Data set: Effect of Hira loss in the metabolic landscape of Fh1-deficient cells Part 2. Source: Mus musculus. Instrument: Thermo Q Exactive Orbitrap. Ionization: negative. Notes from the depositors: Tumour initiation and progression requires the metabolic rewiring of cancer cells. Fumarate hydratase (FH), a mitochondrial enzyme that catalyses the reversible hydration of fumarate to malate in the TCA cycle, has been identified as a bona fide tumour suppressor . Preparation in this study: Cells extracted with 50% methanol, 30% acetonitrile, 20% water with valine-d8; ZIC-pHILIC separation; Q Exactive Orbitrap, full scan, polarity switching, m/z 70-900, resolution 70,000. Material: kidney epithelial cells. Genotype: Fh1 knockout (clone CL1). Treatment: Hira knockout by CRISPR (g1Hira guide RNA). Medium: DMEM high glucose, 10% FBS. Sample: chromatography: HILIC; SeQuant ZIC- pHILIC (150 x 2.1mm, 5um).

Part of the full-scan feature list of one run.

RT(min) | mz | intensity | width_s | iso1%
8.38 | 89.024 | 2.4e6 | 24 | -
8.40 | 162.041 | 1.7e6 | 8 | 6
8.42 | 173.093 | 2.0e6 | 15 | 6
8.42 | 165.041 | 1.7e6 | 28 | 5
8.42 | 92.928 | 1.6e6 | 24 | -
8.44 | 217.048 | 6.4e7 | 24 | 7
8.44 | 181.072 | 8.3e6 | 27 | 6
8.44 | 89.025 | 2.7e6 | 13 | -
8.46 | 135.030 | 4.4e6 | 9 | 3
8.53 | 134.895 | 1.9e6 | 19 | -
8.53 | 129.092 | 1.2e6 | 29 | -
8.55 | 101.061 | 7.8e6 | 5 | -
8.57 | 167.021 | 3.2e6 | 10 | 6
8.72 | 166.054 | 6.9e6 | 67 | -
8.72 | 115.077 | 2.8e6 | 35 | -
8.72 | 93.035 | 1.7e6 | 28 | -
8.82 | 89.025 | 2.8e6 | 14 | -
8.82 | 121.030 | 1.2e6 | 65 | -
8.90 | 245.043 | 1.6e7 | 11 | 6
8.90 | 96.970 | 2.2e6 | 14 | -
8.99 | 93.035 | 1.7e6 | 12 | -
9.01 | 101.024 | 1.6e6 | 9 | -
9.03 | 89.025 | 5.1e6 | 13 | 5
9.07 | 179.056 | 8.0e6 | 40 | 7
9.07 | 359.120 | 4.3e6 | 15 | 13
9.07 | 349.162 | 2.5e6 | 36 | 17
9.07 | 101.024 | 1.9e6 | 9 | -
9.07 | 119.035 | 1.6e6 | 14 | -
9.07 | 71.014 | 1.4e6 | 17 | 6
9.09 | 191.067 | 1.7e6 | 16 | 8
9.09 | 87.045 | 1.4e6 | 45 | -
9.11 | 215.033 | 4.8e7 | 41 | 7
9.17 | 143.108 | 2.4e6 | 59 | -
9.20 | 211.084 | 1.5e6 | 14 | 10
9.20 | 417.189 | 1.5e6 | 41 | -
9.22 | 305.045 | 1.5e6 | 55 | 13
9.24 | 242.052 | 2.1e6 | 27 | -
9.28 | 298.115 | 1.1e8 | 17 | 11
9.28 | 195.051 | 4.5e7 | 16 | 7
9.30 | 118.051 | 1.1e8 | 15 | 4
9.30 | 89.025 | 5.3e6 | 6 | -
9.30 | 259.091 | 3.3e6 | 14 | 8
9.30 | 131.046 | 2.6e6 | 17 | 5
9.30 | 311.110 | 2.5e6 | 17 | 12
9.30 | 119.035 | 1.7e6 | 14 | -
9.30 | 306.100 | 1.2e6 | 15 | 11
9.32 | 91.022 | 2.5e6 | 11 | 4
9.32 | 329.139 | 2.4e6 | 16 | 15
9.32 | 96.970 | 2.0e6 | 25 | -
9.34 | 71.014 | 1.5e6 | 6 | -
9.36 | 280.104 | 1.2e6 | 17 | 12
9.38 | 367.106 | 7.5e6 | 31 | 15
9.38 | 366.109 | 2.0e6 | 30 | -
9.38 | 547.169 | 1.6e6 | 25 | 25
9.40 | 119.035 | 2.1e6 | 10 | 6
9.40 | 101.024 | 2.1e6 | 36 | 6
9.40 | 277.033 | 1.8e6 | 30 | 6
9.40 | 143.035 | 1.2e6 | 45 | 9
9.42 | 347.103 | 3.6e6 | 12 | 13
9.42 | 113.025 | 3.2e6 | 46 | 7
9.44 | 161.046 | 1.9e6 | 50 | -
9.44 | 170.997 | 1.8e6 | 54 | 2
9.44 | 71.014 | 1.7e6 | 9 | -
9.46 | 308.099 | 2.6e6 | 12 | 12
9.46 | 91.022 | 2.5e6 | 9 | -
9.46 | 165.041 | 1.4e6 | 29 | -
9.46 | 87.045 | 1.3e6 | 12 | -
9.48 | 93.035 | 1.8e6 | 19 | -
9.48 | 335.096 | 1.4e6 | 19 | 12
9.48 | 436.113 | 1.4e6 | 10 | 16
9.48 | 199.001 | 1.2e6 | 11 | -
9.51 | 271.004 | 1.3e6 | 14 | -
9.53 | 129.092 | 1.3e6 | 45 | -
9.55 | 124.002 | 1.4e6 | 12 | -
9.57 | 304.071 | 1.4e7 | 20 | 8
9.59 | 124.007 | 2.8e8 | 9 | 2
9.59 | 130.051 | 2.3e6 | 6 | 7
9.59 | 143.108 | 2.3e6 | 16 | -
9.61 | 101.061 | 8.0e6 | 85 | -
9.61 | 115.077 | 3.1e6 | 91 | -
9.61 | 91.022 | 2.6e6 | 7 | -
9.61 | 499.052 | 2.1e6 | 10 | 13
9.61 | 93.035 | 1.7e6 | 30 | -
9.63 | 249.022 | 1.8e7 | 10 | 4
9.63 | 88.040 | 9.3e6 | 5 | 4
9.63 | 124.012 | 1.9e6 | 15 | 11
9.65 | 126.003 | 1.3e7 | 15 | 2
9.65 | 124.003 | 2.5e6 | 14 | -
9.65 | 125.007 | 2.3e6 | 16 | 4
9.65 | 121.030 | 1.9e6 | 16 | -
9.67 | 124.011 | 1.7e6 | 14 | 12
9.67 | 506.125 | 1.4e6 | 11 | 17
9.67 | 125.004 | 1.2e6 | 12 | 7
9.69 | 88.040 | 2.6e7 | 7 | 4
9.69 | 165.019 | 2.7e6 | 17 | 10
9.69 | 130.051 | 1.6e6 | 7 | -
9.69 | 87.045 | 1.4e6 | 12 | -
9.71 | 381.111 | 1.0e7 | 14 | 11
9.73 | 310.126 | 1.5e6 | 11 | 12
9.75 | 155.066 | 1.7e6 | 6 | -
9.75 | 94.981 | 1.5e6 | 119 | -
9.77 | 256.096 | 5.4e6 | 15 | 10
9.77 | 387.166 | 4.5e6 | 10 | 13
9.77 | 91.022 | 2.6e6 | 70 | -
9.77 | 226.049 | 1.4e6 | 14 | 10
9.77 | 242.080 | 1.3e6 | 14 | 7
9.80 | 318.096 | 4.4e7 | 14 | 9
9.80 | 88.040 | 2.8e7 | 10 | -
9.80 | 171.006 | 2.7e7 | 15 | 3
9.80 | 130.062 | 7.3e6 | 14 | -
9.80 | 197.022 | 4.6e6 | 15 | 5
9.80 | 334.126 | 2.5e6 | 15 | 13
9.84 | 154.062 | 3.1e7 | 30 | 7
9.88 | 143.108 | 2.4e6 | 72 | -
9.94 | 161.057 | 1.7e6 | 14 | 6
10.00 | 288.076 | 2.0e6 | 11 | 9
10.05 | 101.061 | 7.4e6 | 5 | -
10.05 | 108.013 | 3.9e6 | 11 | 2
10.05 | 87.045 | 1.3e6 | 59 | -
10.13 | 166.054 | 5.5e6 | 31 | -
10.13 | 89.024 | 1.5e6 | 6 | -
10.15 | 93.035 | 1.8e6 | 44 | -
10.19 | 96.970 | 1.5e6 | 10 | -
10.23 | 88.040 | 1.4e6 | 14 | -
10.26 | 125.036 | 1.5e6 | 5 | -
10.30 | 145.062 | 5.3e8 | 6 | 6
10.32 | 356.150 | 4.0e6 | 20 | -
10.34 | 127.051 | 2.4e7 | 12 | 5
10.34 | 128.035 | 1.4e7 | 15 | 5
10.34 | 291.131 | 1.3e7 | 12 | 10
10.34 | 146.059 | 4.0e6 | 11 | 4
10.34 | 145.056 | 4.0e6 | 12 | -
10.34 | 145.057 | 3.5e6 | 10 | -
10.34 | 125.036 | 2.2e6 | 9 | 7
10.34 | 101.072 | 1.6e6 | 10 | -
10.34 | 145.054 | 1.4e6 | 9 | -
10.34 | 107.025 | 1.3e6 | 12 | -
10.34 | 98.025 | 1.2e6 | 20 | -
10.36 | 101.061 | 7.9e6 | 29 | -
10.36 | 145.069 | 2.4e6 | 12 | -
10.38 | 313.113 | 7.6e6 | 19 | 12
10.38 | 145.071 | 1.2e6 | 10 | -
10.44 | 96.970 | 1.7e6 | 29 | -
10.46 | 131.046 | 1.0e7 | 10 | 5
10.46 | 89.025 | 1.4e6 | 10 | -
10.46 | 113.036 | 1.2e6 | 9 | -
10.53 | 88.040 | 2.5e6 | 14 | 3
10.57 | 129.092 | 1.2e6 | 39 | -
10.59 | 249.055 | 2.7e7 | 13 | 8
10.59 | 166.054 | 4.6e6 | 26 | -
10.59 | 171.078 | 1.2e6 | 14 | 8
10.61 | 89.024 | 1.3e6 | 6 | -
10.63 | 499.118 | 1.4e6 | 9 | 24
10.67 | 170.997 | 2.3e6 | 20 | 4
10.69 | 104.035 | 1.7e7 | 4 | 8
10.69 | 286.060 | 4.6e6 | 7 | 9
10.69 | 94.981 | 1.6e6 | 35 | -
10.71 | 664.119 | 1.5e7 | 9 | 24
10.71 | 74.025 | 5.8e6 | 5 | 3
10.71 | 237.125 | 3.4e6 | 12 | 13
10.73 | 346.056 | 7.5e6 | 7 | 10
10.75 | 104.035 | 5.4e7 | 6 | 3
10.75 | 653.141 | 1.2e6 | 7 | 22
10.80 | 306.062 | 2.1e6 | 15 | -
10.82 | 540.054 | 2.9e6 | 12 | 20
10.82 | 272.089 | 2.3e6 | 15 | 11
10.82 | 87.045 | 1.3e6 | 19 | -
10.84 | 306.077 | 3.2e8 | 15 | 11
10.84 | 613.161 | 1.2e7 | 11 | 25
10.84 | 662.103 | 1.1e7 | 12 | 27
10.84 | 102.056 | 1.2e6 | 14 | -
10.86 | 143.108 | 2.1e6 | 9 | -
10.88 | 152.535 | 3.6e6 | 14 | -
10.88 | 74.025 | 3.3e6 | 9 | -
10.88 | 89.025 | 1.4e6 | 15 | -
10.88 | 218.067 | 1.2e6 | 10 | 9
10.94 | 214.049 | 2.1e7 | 10 | 5
10.94 | 521.133 | 5.6e6 | 11 | 19
10.96 | 91.022 | 2.5e6 | 12 | -
10.98 | 146.046 | 1.6e8 | 9 | 5
10.98 | 128.035 | 1.3e7 | 10 | 6
10.98 | 102.056 | 1.2e7 | 9 | 5
10.98 | 89.025 | 1.5e6 | 14 | -
10.98 | 110.985 | 1.3e6 | 11 | -
11.07 | 231.062 | 1.7e7 | 9 | 8
11.07 | 488.163 | 1.7e6 | 7 | 18
11.09 | 302.100 | 2.2e6 | 9 | 10
11.11 | 247.094 | 1.6e6 | 9 | 10
11.13 | 261.073 | 2.4e7 | 10 | 9
11.13 | 87.045 | 1.3e6 | 5 | -
11.15 | 96.970 | 1.1e7 | 5 | -
11.17 | 78.959 | 1.9e6 | 5 | -
11.19 | 89.024 | 1.5e6 | 10 | -
11.19 | 102.056 | 1.4e6 | 9 | -
11.21 | 489.143 | 1.4e6 | 16 | 19
11.23 | 244.059 | 3.2e7 | 12 | 7
11.23 | 96.970 | 2.3e7 | 6 | -
11.23 | 182.059 | 1.9e7 | 12 | 5
11.23 | 280.036 | 2.3e6 | 11 | 7
11.23 | 122.985 | 2.3e6 | 12 | 1
11.23 | 152.012 | 2.3e6 | 12 | 4
11.23 | 427.125 | 1.9e6 | 11 | 15
11.23 | 168.043 | 1.7e6 | 12 | 5
11.23 | 548.191 | 1.4e6 | 11 | 17
11.23 | 228.064 | 1.3e6 | 12 | 6
11.25 | 101.061 | 7.6e6 | 52 | -
11.25 | 88.040 | 2.0e6 | 10 | 3
11.27 | 132.030 | 3.4e7 | 9 | 0
11.27 | 133.034 | 1.5e6 | 9 | 16
11.29 | 96.970 | 2.0e7 | 9 | -
11.31 | 87.045 | 1.3e6 | 42 | -
11.38 | 273.038 | 8.8e6 | 9 | 7
11.40 | 161.046 | 3.8e6 | 25 | 7
11.40 | 91.022 | 2.7e6 | 46 | -
11.40 | 341.109 | 2.6e6 | 22 | 13
11.42 | 89.025 | 1.5e6 | 26 | -
11.42 | 243.099 | 1.4e6 | 10 | 11
11.46 | 101.061 | 7.1e6 | 10 | -
11.52 | 145.062 | 1.0e7 | 5 | -
11.52 | 146.046 | 6.7e6 | 5 | 5
11.52 | 124.007 | 6.6e6 | 5 | -
11.54 | 94.981 | 1.3e6 | 61 | -
11.56 | 134.047 | 1.9e6 | 20 | 6
11.58 | 112.041 | 3.7e6 | 15 | 5
11.58 | 190.018 | 2.9e6 | 14 | -
11.63 | 362.032 | 1.7e6 | 8 | 8
11.65 | 343.020 | 1.5e6 | 8 | 8
11.67 | 175.025 | 1.9e6 | 9 | 7
11.67 | 478.091 | 1.6e6 | 10 | 16
11.69 | 93.035 | 1.7e6 | 39 | -
11.71 | 229.083 | 4.3e6 | 7 | 10
11.71 | 167.997 | 2.0e6 | 7 | -
11.73 | 171.006 | 2.2e7 | 11 | 3
11.73 | 203.067 | 4.4e6 | 9 | 7
11.73 | 233.078 | 4.2e6 | 9 | 9
11.73 | 146.046 | 2.5e6 | 9 | -
11.73 | 351.070 | 2.0e6 | 8 | 11
11.75 | 306.077 | 6.1e7 | 10 | 10
11.75 | 323.029 | 7.5e6 | 9 | 11
11.75 | 215.033 | 5.0e6 | 6 | 7
11.75 | 145.062 | 1.8e6 | 9 | 5
11.77 | 179.056 | 1.0e8 | 9 | 6
11.77 | 359.120 | 2.0e7 | 6 | 13
11.77 | 367.106 | 5.2e6 | 7 | 13
11.77 | 258.038 | 4.4e6 | 7 | 8
11.77 | 271.105 | 4.4e6 | 7 | 12
11.77 | 161.046 | 3.4e6 | 9 | 8
11.77 | 328.059 | 2.4e6 | 7 | 12
11.77 | 193.035 | 1.6e6 | 9 | 8
11.77 | 366.109 | 1.4e6 | 7 | -
11.79 | 294.050 | 3.9e6 | 7 | 9
11.79 | 277.033 | 3.8e6 | 9 | 6
11.79 | 274.105 | 1.2e6 | 15 | 13
11.81 | 117.019 | 9.8e7 | 9 | 5
11.81 | 168.991 | 3.2e7 | 6 | 3
11.81 | 96.970 | 2.6e7 | 7 | -
11.81 | 392.566 | 5.8e6 | 6 | 27
11.81 | 476.075 | 3.8e6 | 6 | 13
11.81 | 313.045 | 3.5e6 | 7 | 9
11.81 | 73.030 | 3.4e6 | 6 | 3
11.81 | 349.055 | 2.8e6 | 6 | 11
11.81 | 99.009 | 2.5e6 | 7 | 5
11.81 | 78.959 | 1.5e6 | 9 | -
11.84 | 147.030 | 5.6e6 | 10 | 8
11.84 | 246.968 | 2.3e6 | 6 | -
11.86 | 338.989 | 3.0e7 | 5 | 6
11.86 | 628.057 | 2.0e6 | 12 | 19
11.86 | 341.005 | 1.6e6 | 6 | 9
11.88 | 302.534 | 2.5e6 | 12 | 24
11.90 | 606.075 | 1.0e8 | 9 | 19
11.90 | 210.029 | 4.1e6 | 10 | 6
11.94 | 91.022 | 2.6e6 | 25 | -
11.94 | 89.024 | 1.4e6 | 35 | -
11.94 | 87.045 | 1.4e6 | 15 | 6
11.98 | 194.997 | 4.8e6 | 9 | 5
12.00 | 613.141 | 2.5e6 | 10 | 22
12.00 | 93.035 | 1.7e6 | 7 | -
12.00 | 129.092 | 1.2e6 | 55 | -
12.02 | 145.014 | 1.6e7 | 7 | 5
12.02 | 101.024 | 4.8e6 | 9 | 4
12.06 | 229.012 | 3.6e6 | 9 | 6
12.06 | 166.054 | 2.4e6 | 21 | -
12.08 | 333.059 | 7.6e6 | 11 | 9
12.08 | 426.023 | 5.2e6 | 21 | 11
12.11 | 326.989 | 1.9e6 | 4 | -
12.13 | 101.061 | 7.7e6 | 36 | -
12.19 | 78.959 | 2.8e7 | 9 | -
12.19 | 586.854 | 2.4e6 | 17 | -
12.21 | 96.970 | 3.7e8 | 12 | 0
12.21 | 194.946 | 2.7e8 | 11 | 0
12.21 | 176.936 | 1.3e8 | 12 | 0
12.21 | 292.923 | 8.2e7 | 11 | 0
12.21 | 78.959 | 2.9e7 | 11 | -
12.21 | 390.901 | 1.4e7 | 11 | -
12.21 | 158.925 | 4.6e6 | 11 | -
12.21 | 488.877 | 4.6e6 | 14 | -
12.21 | 254.913 | 1.4e6 | 14 | -
12.21 | 174.947 | 1.3e6 | 15 | -
12.21 | 314.905 | 1.2e6 | 33 | -
12.23 | 101.061 | 6.7e6 | 9 | -
12.25 | 414.846 | 2.1e6 | 31 | 6
12.25 | 93.035 | 1.6e6 | 14 | -
12.35 | 91.022 | 2.4e6 | 14 | -
12.38 | 133.014 | 3.4e7 | 11 | 4
12.38 | 512.823 | 3.2e6 | 33 | -
12.40 | 89.024 | 1.5e6 | 8 | -
12.42 | 115.004 | 1.9e8 | 9 | 4
12.42 | 212.981 | 3.2e6 | 10 | 5
12.42 | 231.015 | 2.6e6 | 6 | 11
12.42 | 259.022 | 2.4e6 | 20 | -
12.42 | 96.960 | 1.6e6 | 9 | -
12.44 | 71.014 | 8.9e6 | 8 | 4
12.46 | 96.970 | 1.1e8 | 15 | -
12.46 | 357.000 | 1.5e6 | 20 | -
12.48 | 115.076 | 2.6e6 | 13 | -
12.50 | 128.035 | 2.0e6 | 350 | 7
12.50 | 89.024 | 1.4e6 | 4 | -
12.52 | 91.022 | 2.6e6 | 10 | -
12.54 | 412.883 | 1.6e6 | 35 | -
12.56 | 96.960 | 2.3e6 | 15 | -
12.58 | 152.986 | 2.7e6 | 9 | 4
12.61 | 168.991 | 1.0e7 | 10 | 3
12.61 | 266.968 | 3.4e6 | 10 | 4
12.61 | 89.024 | 1.3e6 | 9 | -
12.63 | 101.061 | 7.4e6 | 53 | -
12.63 | 338.989 | 1.3e6 | 8 | 10
12.67 | 96.970 | 4.1e7 | 9 | -
12.73 | 289.116 | 2.1e7 | 8 | 11
12.73 | 387.093 | 3.9e6 | 9 | 12
12.73 | 115.076 | 2.7e6 | 24 | -
12.73 | 89.024 | 1.4e6 | 30 | -
12.75 | 565.048 | 4.1e7 | 9 | 15
12.75 | 282.020 | 1.2e6 | 9 | 23
12.79 | 91.022 | 2.6e6 | 66 | -
12.79 | 93.035 | 1.7e6 | 8 | -
12.84 | 96.970 | 2.9e7 | 15 | -
12.90 | 402.995 | 5.1e6 | 16 | 9
12.92 | 96.960 | 3.7e6 | 24 | -
12.92 | 603.966 | 2.3e6 | 19 | 13
12.92 | 426.023 | 1.7e6 | 14 | 10
12.94 | 505.988 | 3.7e7 | 15 | 10
12.94 | 527.957 | 1.9e6 | 16 | 23
13.00 | 259.022 | 9.8e6 | 9 | 6
13.00 | 357.000 | 4.2e6 | 10 | 6
13.00 | 87.045 | 1.2e6 | 18 | -
13.02 | 96.960 | 3.4e6 | 6 | -
13.05 | 96.970 | 1.8e7 | 16 | -
13.07 | 93.035 | 1.7e6 | 39 | -
13.11 | 168.981 | 8.8e6 | 10 | 3
13.13 | 101.061 | 7.3e6 | 8 | -
13.13 | 96.960 | 4.4e6 | 4 | -
13.13 | 78.959 | 1.4e6 | 13 | -
13.23 | 96.960 | 5.4e6 | 8 | -
13.26 | 196.895 | 2.3e6 | 59 | -
13.28 | 101.061 | 7.2e6 | 14 | -
13.30 | 184.986 | 5.1e6 | 16 | 4
13.30 | 89.024 | 1.3e6 | 39 | -
13.32 | 236.023 | 2.0e7 | 8 | 7
13.34 | 305.069 | 1.7e6 | 9 | 27
13.36 | 611.145 | 5.1e6 | 9 | 25
13.38 | 96.970 | 1.1e7 | 5 | -
13.42 | 138.971 | 4.1e6 | 8 | 2
13.42 | 94.981 | 1.5e6 | 9 | -
13.45 | 78.959 | 1.4e6 | 11 | -
13.47 | 87.045 | 1.3e6 | 73 | -
13.49 | 334.958 | 2.9e6 | 6 | 7
13.51 | 96.960 | 3.1e7 | 5 | -
13.51 | 96.970 | 9.4e6 | 35 | -
13.51 | 166.975 | 7.5e6 | 9 | 4
13.51 | 261.073 | 1.8e6 | 9 | 10
13.53 | 264.942 | 1.8e7 | 8 | 3
13.53 | 176.926 | 1.7e6 | 8 | -
13.53 | 266.900 | 1.5e6 | 9 | -
13.55 | 115.076 | 2.6e6 | 24 | -
13.57 | 96.960 | 3.6e7 | 8 | 0
13.57 | 194.927 | 2.1e7 | 8 | 0
13.57 | 216.909 | 1.6e6 | 8 | -
13.59 | 101.061 | 7.5e6 | 10 | -
13.61 | 173.009 | 2.0e6 | 9 | 7
13.64 | 282.953 | 1.9e6 | 39 | 4
13.66 | 194.937 | 2.4e6 | 29 | -
13.72 | 101.061 | 7.2e6 | 19 | -
13.72 | 93.035 | 1.7e6 | 37 | -
13.74 | 482.962 | 1.3e7 | 17 | 10
13.76 | 442.017 | 1.2e6 | 19 | 13
13.95 | 196.895 | 2.8e6 | 85 | -
13.95 | 115.077 | 2.6e6 | 24 | -
13.95 | 116.929 | 1.2e6 | 13 | -
13.99 | 194.946 | 2.2e6 | 49 | -
14.06 | 96.970 | 6.6e6 | 6 | -
14.08 | 462.067 | 1.8e6 | 9 | 16
14.08 | 230.530 | 1.4e6 | 9 | 15
14.10 | 481.978 | 1.7e6 | 24 | 9
14.12 | 101.061 | 7.1e6 | 14 | -
14.14 | 422.088 | 1.5e7 | 9 | 15
14.16 | 191.020 | 1.9e7 | 32 | 7
14.21 | 115.077 | 2.6e6 | 13 | -
14.29 | 96.970 | 6.1e6 | 16 | -
14.39 | 579.027 | 1.9e7 | 10 | 16
14.39 | 91.022 | 2.6e6 | 80 | -
